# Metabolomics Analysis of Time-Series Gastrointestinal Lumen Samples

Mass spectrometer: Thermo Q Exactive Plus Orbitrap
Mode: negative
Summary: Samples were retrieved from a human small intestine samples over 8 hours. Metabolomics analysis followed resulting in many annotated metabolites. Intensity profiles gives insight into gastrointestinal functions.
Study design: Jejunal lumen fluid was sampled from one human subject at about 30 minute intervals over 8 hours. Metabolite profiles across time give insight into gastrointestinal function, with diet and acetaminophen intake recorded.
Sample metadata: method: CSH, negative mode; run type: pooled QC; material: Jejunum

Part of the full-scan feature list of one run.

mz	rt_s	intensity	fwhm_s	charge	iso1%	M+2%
292.945	285	1.5e5	9	-	-	-
288.908	285	3.2e5	32	-	-	-
212.019	286	1.1e6	2	-	-	-
850.569	286	1.5e5	4	-	-	-
449.329	286	2.3e5	3	-	-	-
435.344	286	2.2e5	4	-	-	-
393.294	287	1.7e5	3	-	-	-
118.028	287	1.6e5	6	-	-	-
509.350	287	1.2e5	3	-	-	-
451.325	287	1.2e5	3	-	-	-
508.348	287	1.8e5	6	-	-	-
137.026	287	1.6e5	5	-	-	-
215.081	287	1.0e5	6	-	-	-
379.357	288	1.5e5	3	-	-	-
761.580	288	4.5e5	3	1	61	-
814.559	288	4.0e5	4	1	58	-
201.024	288	1.0e5	5	-	-	-
559.306	289	1.1e5	4	-	-	-
297.996	290	2.1e5	18	-	-	-
439.333	290	5.2e5	4	-	-	-
864.574	290	4.5e5	4	1	67	21
482.331	290	3.2e5	14	-	-	-
441.330	290	1.8e5	2	-	-	-
484.329	290	1.4e5	3	-	-	-
199.169	290	1.4e5	2	-	-	-
648.369	290	1.3e5	8	-	-	-
373.009	291	1.7e5	2	-	-	-
291.006	291	2.0e5	10	-	-	-
212.096	291	1.9e5	2	-	-	-
415.305	291	1.1e5	2	-	-	-
139.005	291	6.6e5	10	-	-	-
449.362	291	4.5e5	2	1	36	-
155.000	291	3.1e5	27	-	-	-
533.421	291	2.3e5	2	-	-	-
159.101	291	1.1e5	2	-	-	-
445.367	291	1.1e5	3	-	-	-
658.398	291	1.1e5	3	-	-	-
419.318	292	4.0e5	6	-	-	-
344.134	292	3.0e5	7	-	-	-
612.393	292	1.4e5	6	-	-	-
274.180	292	1.2e5	4	-	-	-
221.154	292	1.1e5	4	-	-	-
449.311	292	6.3e5	7	1	33	-
316.103	292	3.1e5	6	1	14	-
577.413	292	2.1e5	7	1	54	-
284.267	292	1.7e5	8	-	-	-
341.269	292	1.3e5	2	-	-	-
433.334	293	8.7e5	6	1	26	-
212.058	293	8.3e5	43	-	-	-
230.048	293	3.3e5	6	-	-	-
166.031	293	3.2e5	7	-	-	-
774.572	293	2.8e5	4	-	-	-
135.034	293	2.5e5	9	-	-	-
197.047	293	2.2e5	7	-	-	-
226.090	293	1.8e5	5	-	-	-
619.460	293	1.4e5	5	-	-	-
126.343	293	1.3e5	6	-	-	-
405.302	293	1.3e5	3	-	-	-
417.321	293	1.2e5	5	-	-	-
146.023	293	1.1e5	4	-	-	-
331.266	293	8.4e5	3	1	33	8
750.527	293	5.7e5	3	1	55	47
445.220	293	3.6e5	4	1	46	59
143.106	293	3.5e5	56	-	-	-
714.551	293	2.6e5	4	1	60	-
256.082	293	2.1e5	5	-	-	-
236.970	293	1.8e5	3	-	-	-
418.912	293	1.6e5	4	-	-	-
336.963	293	1.3e5	6	-	-	-
288.030	293	1.3e5	3	-	-	-
173.117	293	1.3e5	4	-	-	-
394.261	294	3.8e5	3	-	-	-
220.019	294	2.2e5	2	-	-	-
336.909	294	1.7e5	3	-	-	-
358.945	294	1.6e5	6	-	-	-
681.505	294	1.3e5	2	-	-	-
472.238	294	1.2e5	3	-	-	-
496.889	294	1.2e5	6	-	-	-
126.091	294	1.1e5	4	-	-	-
486.899	294	1.0e5	8	-	-	-
672.414	294	3.0e5	5	1	47	-
254.960	294	2.9e5	10	-	-	-
471.383	294	2.3e5	3	1	50	-
276.942	294	1.6e5	3	-	-	-
414.886	294	1.6e5	4	-	-	-
265.147	294	1.4e5	3	-	-	-
236.104	294	1.3e5	4	-	-	-
186.112	294	1.3e5	6	-	-	-
269.248	294	1.2e5	2	-	-	-
143.020	294	1.1e5	10	-	-	-
293.175	294	1.1e6	6	1	19	-
212.055	294	4.5e5	21	-	-	-
298.129	294	4.4e5	6	-	-	-
171.101	294	3.6e5	14	-	-	-
557.456	294	3.0e5	5	1	54	-
393.283	294	2.9e5	9	1	23	-
137.026	294	2.2e5	3	-	-	-
213.134	294	1.7e5	15	-	-	-
290.175	294	1.4e5	5	-	-	-
223.019	295	3.4e5	23	-	-	-
202.986	295	2.6e5	33	-	-	-
269.087	295	2.3e5	5	-	-	-
235.972	295	1.6e5	5	-	-	-
383.173	295	1.5e5	5	-	-	-
212.926	295	2.5e5	4	-	-	-
211.227	295	2.2e5	6	-	-	-
533.404	295	1.5e5	4	-	-	-
426.932	295	1.2e5	6	-	-	-
212.133	296	9.1e5	5	-	-	-
212.096	296	2.0e5	9	-	-	-
287.993	296	1.8e5	5	-	-	-
157.085	296	1.6e5	4	-	-	-
420.321	296	1.3e5	2	-	-	-
501.414	296	1.2e5	3	-	-	-
115.919	296	1.0e5	13	-	-	-
127.000	296	8.9e5	14	-	-	-
286.111	296	1.3e5	7	-	-	-
214.065	296	1.5e5	7	-	-	-
137.026	297	1.8e5	1	-	-	-
116.024	297	1.2e5	2	-	-	-
305.022	297	2.2e5	38	-	-	-
135.034	297	2.0e5	3	-	-	-
218.005	297	1.7e5	10	-	-	-
116.927	297	1.5e5	3	-	-	-
196.024	297	1.1e5	6	-	-	-
586.459	298	3.4e5	3	1	50	36
639.428	298	2.4e5	3	-	-	-
233.923	298	2.1e5	7	-	-	-
118.028	298	1.6e5	4	-	-	-
212.045	298	1.6e5	5	-	-	-
446.222	298	1.3e5	6	-	-	-
404.896	298	1.3e5	7	-	-	-
310.901	298	2.4e5	6	-	-	-
212.050	298	2.3e5	5	-	-	-
915.597	298	2.0e5	3	1	28	-
790.559	299	5.8e5	3	1	48	-
210.930	299	4.8e5	8	-	-	-
212.099	299	2.3e5	4	-	-	-
445.220	299	3.6e5	7	-	-	-
483.325	299	3.6e5	9	1	33	-
137.026	299	1.9e5	2	-	-	-
264.016	299	1.2e5	6	-	-	-
156.996	299	1.2e5	3	-	-	-
262.020	300	2.4e5	9	-	-	-
568.493	300	2.1e5	3	1	24	-
827.562	300	1.2e5	3	-	-	-
544.448	300	7.0e5	4	1	36	29
286.911	300	5.5e5	7	-	-	-
863.563	300	2.5e5	4	-	-	-
447.217	300	2.0e5	7	-	-	-
922.577	300	1.6e5	3	-	-	-
409.243	301	1.6e5	7	-	-	-
334.105	301	1.3e5	4	-	-	-
209.003	301	1.3e5	16	-	-	-
288.908	301	2.5e5	7	-	-	-
826.558	301	1.7e5	3	-	-	-
571.468	302	1.4e5	3	-	-	-
213.135	302	1.4e5	6	-	-	-
297.152	302	1.4e5	4	-	-	-
866.590	302	2.0e5	3	-	-	-
481.329	303	1.0e6	8	1	33	-
508.348	303	2.6e5	8	1	36	-
439.282	303	2.2e5	9	-	-	-
269.248	303	1.4e5	10	-	-	-
470.267	303	1.2e5	7	-	-	-
648.368	303	1.1e5	2	-	-	-
311.168	304	3.4e5	21	-	-	-
817.520	304	3.2e5	3	1	41	-
135.034	304	3.1e5	18	-	-	-
913.538	304	2.9e5	3	1	52	-
220.019	304	2.2e5	6	-	-	-
899.522	304	1.6e5	3	-	-	-
923.497	304	2.2e5	3	1	70	83
197.047	304	2.1e5	13	-	-	-
493.356	304	1.8e5	4	-	-	-
807.491	304	1.5e5	1	-	-	-
449.311	305	6.5e5	7	-	-	-
507.373	305	5.2e5	8	1	36	-
157.085	305	1.4e5	5	-	-	-
187.383	305	7.1e5	4	-	-	-
187.388	305	3.8e5	4	-	-	-
1500.068	305	3.0e5	3	1	114	22
187.634	305	2.9e5	4	-	-	-
749.155	305	2.6e5	3	1	29	-
187.639	305	1.8e5	4	-	-	-
298.129	305	3.4e5	7	-	-	-
210.058	305	2.8e5	18	-	-	-
359.152	305	1.7e5	6	-	-	-
316.103	306	2.5e5	6	-	-	-
294.178	306	2.0e5	3	-	-	-
577.413	306	1.6e5	5	-	-	-
269.087	306	1.6e5	5	-	-	-
227.201	306	1.6e5	6	-	-	-
464.329	306	5.3e5	9	-	-	-
358.150	307	9.1e5	8	-	-	-
802.558	307	4.3e5	4	1	41	-
304.212	307	2.7e5	3	-	-	-
898.576	307	2.2e5	5	-	-	-
212.051	307	2.1e5	14	-	-	-
594.509	307	2.0e5	3	-	-	-
1466.110	307	1.5e5	2	-	-	-
286.110	307	1.4e5	5	-	-	-
293.175	307	9.9e5	7	-	-	-
778.604	307	2.8e5	3	-	-	-
450.313	307	2.5e5	6	-	-	-
173.117	307	1.1e5	7	-	-	-
212.093	308	3.9e5	18	-	-	-
256.082	308	1.4e5	7	-	-	-
344.134	308	3.8e5	7	-	-	-
701.556	308	2.7e5	3	-	-	-
393.372	308	2.5e5	4	-	-	-
332.269	308	1.6e5	3	-	-	-
288.030	308	1.6e5	3	-	-	-
226.090	308	1.3e5	2	-	-	-
761.579	308	9.1e5	5	1	40	-
449.360	308	8.3e5	3	1	20	-
857.598	308	7.6e5	4	1	42	-
184.042	308	5.5e5	11	-	-	-
699.631	308	5.1e5	2	1	58	-
423.420	308	4.9e5	5	1	40	-
552.407	308	4.8e5	3	1	37	-
445.352	308	4.5e5	5	1	33	-
541.322	308	3.7e5	3	-	-	-
813.718	308	2.2e5	2	-	-	-
230.048	308	2.1e5	4	-	-	-
844.587	308	2.1e5	3	-	-	-
814.720	308	2.1e5	2	-	-	-
939.601	308	2.0e5	2	-	-	-
559.471	308	1.9e5	5	-	-	-
235.972	308	1.6e5	4	-	-	-
435.344	308	1.6e5	4	-	-	-
570.464	308	1.6e5	3	-	-	-
434.336	308	1.5e5	4	-	-	-
193.899	308	1.5e5	4	-	-	-
236.104	308	1.5e5	3	-	-	-
403.333	308	1.4e5	2	-	-	-
373.313	308	1.4e5	4	-	-	-
405.267	308	1.3e5	3	-	-	-
469.264	309	3.7e5	5	-	-	-
155.945	309	2.3e5	13	-	-	-
287.993	309	1.6e5	7	-	-	-
218.962	309	1.4e5	3	-	-	-
262.020	310	2.6e5	15	-	-	-
121.028	310	1.3e5	3	-	-	-
146.023	310	1.3e5	1	-	-	-
212.127	310	8.7e5	5	1	17	-
394.262	310	2.6e5	2	-	-	-
137.026	310	2.2e5	5	-	-	-
393.294	310	1.9e5	7	-	-	-
370.243	310	1.8e5	3	-	-	-
409.243	310	1.7e5	4	-	-	-
481.329	311	9.9e5	23	-	-	-
445.220	311	3.4e5	14	1	29	-
588.474	311	3.0e5	4	1	48	-
508.348	311	2.6e5	16	1	19	-
141.052	311	1.1e5	3	-	-	-
232.978	311	2.7e5	24	-	-	-
439.282	311	1.9e5	3	-	-	-
196.024	311	1.7e5	5	-	-	-
176.948	312	2.7e5	16	-	-	-
292.890	312	2.5e5	23	-	-	-
264.016	312	1.4e5	6	-	-	-
414.886	312	1.2e5	4	-	-	-
288.908	313	2.6e5	13	-	-	-
233.923	313	1.9e5	14	-	-	-
358.945	313	1.6e5	2	-	-	-
374.893	313	1.3e5	6	-	-	-
268.900	313	1.2e5	5	-	-	-
292.945	314	1.5e5	6	-	-	-
212.014	314	6.7e5	3	1	10	-
286.911	314	4.4e5	14	-	-	-
297.997	314	1.5e5	13	-	-	-
210.930	315	4.2e5	14	-	-	-
484.329	315	1.4e5	5	-	-	-
242.984	315	1.1e5	5	-	-	-
482.331	315	3.3e5	21	-	-	-
115.919	315	1.2e5	5	-	-	-
447.217	315	1.7e5	13	-	-	-
404.896	315	1.3e5	3	-	-	-
284.989	315	1.1e5	4	-	-	-
332.269	315	1.1e5	4	-	-	-
212.096	316	2.0e5	6	-	-	-
842.590	316	7.6e5	5	1	57	-
483.326	316	4.0e5	23	-	-	-
212.048	316	1.6e5	4	-	-	-
418.912	316	1.3e5	5	-	-	-
359.153	316	1.1e5	3	-	-	-
213.020	317	1.5e5	10	-	-	-
215.009	317	1.3e5	7	-	-	-
596.479	317	1.1e5	3	-	-	-
904.617	318	4.8e5	5	1	59	24
336.963	318	1.3e5	3	-	-	-
212.099	320	1.8e5	4	-	-	-
558.464	320	3.7e5	3	-	-	-
778.559	320	2.6e5	4	-	-	-
582.509	320	1.3e5	2	-	-	-
559.306	320	1.1e5	2	-	-	-
489.394	320	1.0e5	4	-	-	-
212.041	321	1.1e5	7	-	-	-
588.475	322	2.3e5	4	1	44	22
798.600	322	1.7e5	4	1	56	-
137.026	322	1.9e5	7	-	-	-
910.628	322	1.2e5	2	-	-	-
196.024	322	1.1e5	2	-	-	-
334.105	323	1.3e5	5	-	-	-
325.183	323	2.4e5	26	-	-	-
396.929	323	1.9e5	15	-	-	-
905.620	323	1.2e5	3	-	-	-
381.008	323	1.2e5	3	-	-	-
358.150	323	7.0e5	5	1	18	-
212.127	323	6.9e5	4	1	23	-
862.606	323	3.5e5	4	1	52	-
344.929	323	1.5e5	5	-	-	-
269.248	323	1.4e5	2	-	-	-
403.306	323	1.1e5	5	-	-	-
559.471	324	6.8e5	4	1	51	-
381.372	324	5.4e5	3	1	28	-
449.311	324	4.1e5	4	1	31	-
159.974	324	2.0e5	7	-	-	-
284.267	324	2.0e5	8	-	-	-
577.413	324	2.0e5	4	-	-	-
434.337	324	1.7e5	4	-	-	-
465.324	324	1.2e5	3	-	-	-
446.355	324	1.2e5	2	-	-	-
404.896	324	1.1e5	3	-	-	-
464.329	324	4.7e5	6	-	-	-
419.318	324	3.0e5	5	1	21	-
533.404	324	1.1e5	3	-	-	-
156.980	324	1.1e5	10	-	-	-
127.000	325	9.2e5	18	-	-	-
298.129	325	2.5e5	4	-	-	-
370.868	325	1.1e5	3	-	-	-
344.134	325	2.7e5	3	-	-	-
316.103	325	2.1e5	7	-	-	-
230.048	325	2.0e5	6	-	-	-
116.971	325	1.8e5	16	-	-	-
378.275	326	3.6e5	7	-	-	-
143.020	326	1.2e5	2	-	-	-
284.989	326	1.1e5	5	-	-	-
426.932	326	1.1e5	5	-	-	-
212.133	326	1.1e6	10	-	-	-
314.927	326	2.8e5	24	-	-	-
213.021	326	1.5e5	12	-	-	-
212.055	326	4.5e5	33	-	-	-
212.096	326	2.5e5	15	-	-	-
214.065	327	1.7e5	5	-	-	-
394.261	327	1.7e5	4	-	-	-
336.909	327	1.2e5	9	-	-	-
484.329	328	1.3e5	4	-	-	-
486.898	328	1.1e5	2	-	-	-
297.997	328	1.3e5	3	-	-	-
288.908	328	1.5e5	5	-	-	-
414.886	328	1.4e5	11	-	-	-
291.007	329	2.2e5	5	-	-	-
310.901	329	1.8e5	6	-	-	-
1173.757	329	2.1e5	2	1	82	-
171.138	329	1.7e5	9	-	-	-
287.993	329	1.2e5	4	-	-	-
215.081	329	1.1e5	9	-	-	-
649.458	331	1.5e5	2	-	-	-
536.394	331	8.0e5	4	1	35	-
792.574	331	3.6e5	4	1	55	-
673.503	331	2.4e5	3	-	-	-
1211.750	331	2.0e5	3	-	-	-
463.375	331	1.4e5	3	-	-	-
211.226	331	2.5e5	3	-	-	-
118.603	331	1.8e5	3	-	-	-
947.805	332	1.1e6	3	1	77	39
118.349	332	9.4e5	4	-	-	-
212.926	332	3.3e5	3	-	-	-
431.388	332	3.3e5	3	-	-	-
127.344	332	1.1e5	4	-	-	-
212.133	332	1.1e6	5	-	-	-
1175.773	332	9.6e5	3	1	78	27
118.352	332	5.0e5	4	-	-	-
516.404	332	4.4e5	4	1	19	-
118.600	332	3.1e5	4	-	-	-
163.111	333	2.0e5	16	-	-	-
135.034	333	2.8e5	26	-	-	-
174.952	334	8.4e5	53	-	-	-
892.617	334	6.7e5	5	1	50	-
199.169	334	1.7e5	5	-	-	-
227.201	334	1.4e5	7	-	-	-
577.413	334	1.3e5	3	-	-	-
215.003	335	4.2e5	16	-	-	-
156.942	335	2.3e5	17	-	-	-
220.019	335	1.8e5	5	-	-	-
332.270	335	1.7e5	5	-	-	-
982.597	335	1.4e5	2	-	-	-
173.956	335	3.2e5	8	-	-	-
264.016	335	1.3e5	4	-	-	-
297.152	335	1.2e5	11	-	-	-
139.005	336	6.1e5	9	-	-	-
804.574	336	5.2e5	5	1	60	-
394.262	336	2.6e5	7	-	-	-
439.282	336	2.3e5	10	-	-	-
886.578	336	2.0e5	5	-	-	-
409.243	336	1.7e5	7	-	-	-
213.134	336	1.6e5	8	-	-	-
156.996	336	1.3e5	4	-	-	-
